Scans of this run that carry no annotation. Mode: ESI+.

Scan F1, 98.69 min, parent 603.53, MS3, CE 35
267.138 | 100
265.305 | 83
263.172 | 82
529.480 | 80
341.201 | 72
325.303 | 66
339.648 | 62
247.215 | 52
323.423 | 50
236.702 | 35
455.504 | 33
218.710 | 29
261.300 | 25
319.056 | 24
335.426 | 21
266.208 | 16

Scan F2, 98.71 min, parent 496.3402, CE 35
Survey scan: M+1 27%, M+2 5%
183.992 | 100
479.402 | 81
478.430 | 57
185.083 | 12

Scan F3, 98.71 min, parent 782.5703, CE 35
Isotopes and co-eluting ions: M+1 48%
470.439 | 100
262.125 | 99
526.581 | 50
764.701 | 42
478.946 | 41
721.648 | 35
263.030 | 26
733.202 | 19
746.486 | 18
598.907 | 17
736.094 | 16
608.987 | 15
478.242 | 12
518.301 | 12
522.644 | 9
641.578 | 7
608.373 | 7

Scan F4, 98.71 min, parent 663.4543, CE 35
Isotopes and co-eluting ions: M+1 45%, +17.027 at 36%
607.298 | 100
551.366 | 50
495.381 | 5

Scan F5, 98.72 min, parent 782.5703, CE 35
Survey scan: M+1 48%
765.574 | 100
526.026 | 70
478.868 | 44
755.620 | 36
392.228 | 31
334.986 | 29
527.609 | 27
352.431 | 26
496.485 | 22
558.451 | 22
518.205 | 16
397.766 | 15
414.366 | 14
724.001 | 13
509.607 | 13
500.055 | 11
534.819 | 9
415.460 | 8
544.404 | 7
271.263 | 6
571.289 | 6
479.722 | 6

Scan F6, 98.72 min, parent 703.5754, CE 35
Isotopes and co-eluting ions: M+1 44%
687.418 | 100
686.500 | 72
563.567 | 27
564.448 | 26
424.982 | 15
441.019 | 12
627.515 | 10
600.352 | 10
593.293 | 9
353.374 | 8
565.060 | 8
525.636 | 7
505.600 | 5
561.567 | 5
497.358 | 5
662.387 | 5
371.076 | 5
671.233 | 5
658.962 | 4
463.454 | 4
632.084 | 4
429.048 | 4

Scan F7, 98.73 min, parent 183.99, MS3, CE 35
86.061 | 100
124.961 | 38
166.050 | 9
59.875 | 9

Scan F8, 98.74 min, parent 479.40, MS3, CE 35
420.369 | 100
419.221 | 18
163.106 | 4
284.385 | 2

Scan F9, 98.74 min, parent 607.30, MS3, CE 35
551.292 | 100
495.250 | 31

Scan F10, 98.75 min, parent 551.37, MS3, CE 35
495.360 | 100

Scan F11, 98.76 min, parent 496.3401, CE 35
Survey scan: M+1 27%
184.017 | 100
478.408 | 100
479.385 | 34
185.091 | 6

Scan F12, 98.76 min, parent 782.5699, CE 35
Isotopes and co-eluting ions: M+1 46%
261.980 | 100
537.569 | 23
484.340 | 20
723.300 | 18
764.102 | 15
764.930 | 15
739.423 | 14
599.575 | 13
500.570 | 12
746.683 | 12
469.815 | 12
446.755 | 11
544.518 | 9
664.906 | 9
526.705 | 8
589.555 | 8
608.174 | 8
717.407 | 6
244.116 | 6
496.427 | 4
359.019 | 4
596.464 | 4

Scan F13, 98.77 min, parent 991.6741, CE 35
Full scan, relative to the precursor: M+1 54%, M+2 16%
496.253 | 100
478.441 | 34
497.320 | 23
679.361 | 13
479.464 | 8
510.402 | 8
680.389 | 4

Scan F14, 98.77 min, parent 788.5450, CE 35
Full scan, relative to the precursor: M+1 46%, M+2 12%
604.562 | 100
603.553 | 53
613.634 | 6
605.187 | 2

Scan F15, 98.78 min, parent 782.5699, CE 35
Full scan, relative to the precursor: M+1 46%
264.077 | 100
691.221 | 75
478.327 | 60
711.836 | 56
527.444 | 55
500.718 | 54
627.479 | 53
263.112 | 38
522.403 | 38
748.230 | 36
544.709 | 36
765.464 | 29
469.544 | 29
470.220 | 28
431.337 | 24
620.772 | 16
501.378 | 16
504.538 | 15
755.029 | 14
699.587 | 12

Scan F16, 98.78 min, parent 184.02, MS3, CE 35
86.009 | 100
124.899 | 36
166.017 | 10
59.954 | 7

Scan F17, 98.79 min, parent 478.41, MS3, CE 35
419.290 | 100
420.422 | 13
283.320 | 6
239.021 | 2

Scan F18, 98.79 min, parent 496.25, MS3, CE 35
184.076 | 100
478.370 | 88

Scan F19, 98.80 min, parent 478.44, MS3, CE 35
419.312 | 100
420.232 | 13
181.152 | 5
162.871 | 2

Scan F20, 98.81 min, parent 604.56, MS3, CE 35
266.196 | 100
530.517 | 53
307.632 | 53
325.327 | 29
374.386 | 27
262.839 | 22
267.518 | 21
399.897 | 19
265.180 | 17

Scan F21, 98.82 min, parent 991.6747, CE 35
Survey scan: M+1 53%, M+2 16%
496.291 | 100
478.410 | 42
497.447 | 28
679.189 | 21
479.423 | 15
510.349 | 7
680.365 | 5

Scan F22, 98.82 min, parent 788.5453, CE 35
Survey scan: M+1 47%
604.599 | 100
603.601 | 22
598.651 | 2

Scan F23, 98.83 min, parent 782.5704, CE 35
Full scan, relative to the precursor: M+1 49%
765.474 | 100
747.629 | 33
496.400 | 30
269.961 | 23
665.402 | 22
458.523 | 19
653.242 | 15
526.423 | 10
453.432 | 7
262.042 | 4

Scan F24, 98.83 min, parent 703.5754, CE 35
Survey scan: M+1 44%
687.519 | 100
564.721 | 97
686.527 | 86
562.431 | 40
661.321 | 32
627.818 | 31
391.471 | 27
618.653 | 23
463.387 | 21
573.909 | 20
399.401 | 19
565.328 | 11
563.693 | 10
607.836 | 10
651.387 | 9
485.985 | 9
412.207 | 9
238.288 | 7
645.599 | 6
308.294 | 6
616.292 | 5

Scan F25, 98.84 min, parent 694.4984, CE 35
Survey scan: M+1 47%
663.432 | 100
607.403 | 5

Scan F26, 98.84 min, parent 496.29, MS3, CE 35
184.084 | 100
478.435 | 90
459.939 | 3
297.001 | 2

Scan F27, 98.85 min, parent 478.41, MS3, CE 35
419.364 | 100
420.388 | 8
283.478 | 5
182.130 | 4
239.412 | 2

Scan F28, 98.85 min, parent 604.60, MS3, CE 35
265.561 | 100
319.351 | 75
263.472 | 48
249.166 | 33
247.558 | 33
530.599 | 18
264.321 | 16
314.221 | 14

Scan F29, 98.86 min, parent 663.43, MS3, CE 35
607.292 | 100
551.271 | 60
495.339 | 7

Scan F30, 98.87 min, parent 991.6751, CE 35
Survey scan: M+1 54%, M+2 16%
496.375 | 100
497.462 | 77
478.389 | 55
679.248 | 29
479.353 | 25
495.683 | 14
680.236 | 10
511.299 | 8
933.688 | 4
510.519 | 4
756.482 | 4
349.676 | 3
535.379 | 2
830.562 | 2

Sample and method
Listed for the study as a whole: food metagenome, blank sample
Instrument: LTQ-FT (Thermo Fisher Scientific)
Sample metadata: food: Bread; organism: food metagenome
Data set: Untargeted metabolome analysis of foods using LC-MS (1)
